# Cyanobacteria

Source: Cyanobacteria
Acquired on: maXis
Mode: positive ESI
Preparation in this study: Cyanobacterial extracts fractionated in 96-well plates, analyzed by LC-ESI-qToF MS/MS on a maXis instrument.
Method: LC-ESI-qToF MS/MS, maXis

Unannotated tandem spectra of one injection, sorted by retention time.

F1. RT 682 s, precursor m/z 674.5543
128.954 31
151.059 33
232.906 44
405.228 35
478.401 31
501.493 31
508.946 37
516.368 31
538.837 36
544.469 32
592.357 41
605.493 32
609.521 37
667.493 33
671.547 32
671.752 32
672.562 100
672.717 58

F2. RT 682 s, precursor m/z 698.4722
182.067 9
206.138 9
222.222 9
226.949 20
235.136 9
236.270 8
308.959 9
309.130 9
348.260 9
362.923 11
430.909 11
498.897 11
512.207 8
566.573 10
566.886 10
612.507 10
691.963 8
698.482 100

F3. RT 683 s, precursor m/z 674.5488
158.967 53
162.092 61
192.904 60
232.908 98
281.101 52
301.214 66
320.291 51
393.235 61
436.280 57
442.860 52
442.965 53
472.890 51
603.553 100
616.425 63
643.367 58
671.515 54
672.548 57
672.608 68

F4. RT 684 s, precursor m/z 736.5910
216.929 28
226.950 77
340.284 70
362.926 100
410.280 34
430.914 56
431.913 34
494.566 69
495.571 40
566.885 29
573.840 29
598.467 31
602.553 29
603.539 32
634.513 28
671.506 28
733.522 99
734.514 76

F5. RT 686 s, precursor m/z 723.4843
107.969 33
109.101 32
121.104 33
241.079 35
339.254 36
430.913 37
456.850 43
469.277 68
495.292 100
513.448 34
586.473 35
592.823 41
685.436 60
686.449 43
719.839 38
720.586 58
720.801 39
721.475 65

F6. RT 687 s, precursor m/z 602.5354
158.962 45
226.953 73
263.245 63
282.880 54
294.943 45
343.214 45
353.358 52
379.094 45
380.731 52
430.915 51
431.916 47
520.588 48
534.496 49
537.920 45
560.909 50
599.345 53
599.483 57
600.521 100

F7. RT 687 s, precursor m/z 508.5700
234.902 48
238.266 55
240.036 46
247.766 43
250.248 82
264.265 48
295.121 56
318.797 47
373.034 43
442.275 43
451.772 48
453.776 53
466.497 100
474.454 59
492.482 80
502.762 47
503.503 44
505.416 60

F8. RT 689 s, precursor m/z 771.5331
158.971 67
226.952 82
267.096 54
359.215 57
362.933 83
425.166 54
430.916 70
431.914 59
506.119 57
522.592 100
527.426 90
586.474 95
627.427 52
681.514 53
684.250 64
753.551 51
769.597 64
769.615 62

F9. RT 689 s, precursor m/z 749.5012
79.054 13
121.100 14
152.076 14
226.948 19
311.251 14
320.866 15
459.428 13
494.555 27
495.295 100
495.568 15
496.300 46
497.326 16
586.471 21
709.390 25
745.828 15
746.565 18
746.853 33
747.851 30

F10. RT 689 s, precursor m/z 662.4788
147.127 8
158.962 9
226.950 9
236.133 8
277.165 9
362.943 18
468.176 9
495.918 9
592.849 8
594.506 100
595.508 47
596.522 23
598.482 10
609.469 8
616.484 11
617.497 11
643.476 8
659.566 15

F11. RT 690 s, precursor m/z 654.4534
586.481 100
587.483 44
588.489 11
608.461 7
609.457 5

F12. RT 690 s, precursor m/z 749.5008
95.083 11
123.114 11
145.055 11
311.262 26
474.315 13
495.040 11
495.296 100
496.304 24
586.478 16
587.479 17
592.450 12
653.357 11
709.389 32
710.375 14
746.839 18
747.523 16
747.560 12
747.853 34

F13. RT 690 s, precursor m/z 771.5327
111.123 20
167.081 18
226.952 100
269.106 18
311.252 19
333.210 22
430.908 22
455.294 18
468.137 22
491.274 18
497.329 19
498.309 21
514.360 24
628.422 42
704.529 18
707.607 21
718.583 18
769.586 21

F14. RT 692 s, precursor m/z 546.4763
122.107 10
228.229 10
233.235 10
254.290 10
262.255 19
264.259 10
279.275 10
340.783 10
381.165 11
482.479 14
502.497 11
528.477 28
530.485 10
543.362 12
543.515 18
544.466 100
544.533 13
546.484 38

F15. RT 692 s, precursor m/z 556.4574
159.133 63
192.882 57
231.209 73
250.247 65
284.905 51
307.111 52
311.107 51
352.911 54
421.192 71
439.215 52
456.432 52
508.054 55
519.480 52
542.488 57
553.652 54
554.383 100
554.598 58
554.861 93

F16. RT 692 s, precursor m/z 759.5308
149.134 59
161.102 79
223.069 54
226.944 86
262.251 57
421.319 56
434.261 56
515.422 95
516.432 84
522.593 85
548.266 57
588.498 100
600.559 62
616.441 56
620.528 69
699.665 62
740.606 56
755.515 54

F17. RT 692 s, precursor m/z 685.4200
168.098 56
226.962 100
247.070 69
266.253 63
278.215 69
289.221 58
365.734 63
397.227 54
419.821 61
522.602 63
544.488 56
591.340 56
598.476 65
603.683 61
616.567 58
647.230 58
666.449 59
683.416 58

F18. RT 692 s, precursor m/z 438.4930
68.061 98
97.108 80
185.128 100
214.255 64
302.230 75
354.697 64
378.965 84
414.350 66
435.348 100
436.499 82

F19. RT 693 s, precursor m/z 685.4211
216.917 76
225.179 79
247.149 74
272.200 100
291.212 66
319.213 90
361.029 66
387.279 82
423.017 73
447.833 68
516.428 74
543.459 74
556.467 94
629.555 90
636.737 71
659.302 68
665.726 68
683.533 89

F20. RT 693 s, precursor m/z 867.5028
252.868 4
497.307 11
498.309 6
543.294 7
638.481 5
799.533 100
800.535 45
801.535 11
802.546 5
821.510 6
822.516 5

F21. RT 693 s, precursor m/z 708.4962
383.141 23
439.202 42
440.216 34
495.265 100
496.266 34
497.271 16
551.327 71
552.332 21
574.479 19
575.482 13
607.388 30
608.419 10
619.434 11
641.589 11
663.456 78
664.457 44
705.662 11
706.493 13

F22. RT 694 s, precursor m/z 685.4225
685.436 100

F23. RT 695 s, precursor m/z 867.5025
136.068 8
181.117 9
226.952 13
362.922 12
420.891 10
497.314 22
498.314 12
523.727 10
543.294 25
799.532 100
799.702 8
800.535 64
801.535 19
802.543 10
821.512 8
822.505 9
865.598 11
867.494 10

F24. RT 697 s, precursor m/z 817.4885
137.094 12
150.128 17
155.144 10
158.118 11
169.957 10
241.067 11
263.241 12
287.120 11
299.196 10
495.295 19
536.286 12
544.215 10
559.297 10
570.394 10
685.431 55
686.444 14
749.514 100
750.513 31

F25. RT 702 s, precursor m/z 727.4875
685.437 100
686.441 57
687.443 16

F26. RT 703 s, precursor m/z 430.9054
158.964 27
162.988 10
184.895 7
213.056 7
226.952 100
227.955 7
251.900 10
252.880 8
266.221 10
327.073 9
362.928 8
385.229 7
427.030 7
428.310 11
428.471 8
429.266 7
429.317 17
429.365 14

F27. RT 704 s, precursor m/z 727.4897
685.436 100
686.438 55
687.440 15
688.440 6

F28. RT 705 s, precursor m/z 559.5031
218.921 9
232.131 11
238.241 8
253.266 11
264.263 8
284.304 8
352.902 16
376.903 10
443.313 10
512.438 9
520.952 10
526.299 9
538.316 8
543.486 8
556.463 29
557.462 22
557.569 8
559.511 100

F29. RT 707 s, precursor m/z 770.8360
158.118 16
158.957 33
226.949 100
294.940 24
313.270 26
328.204 16
362.925 36
409.349 17
496.966 18
497.309 43
498.902 30
519.296 27
566.898 40
633.345 15
634.873 31
636.916 16
702.855 19
703.865 17

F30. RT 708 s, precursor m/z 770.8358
109.074 13
118.122 15
158.962 26
226.951 100
311.259 22
326.911 12
362.926 14
430.916 14
473.383 12
495.295 15
498.902 31
499.894 12
500.919 13
519.302 18
566.894 12
578.542 11
634.872 14
768.585 15
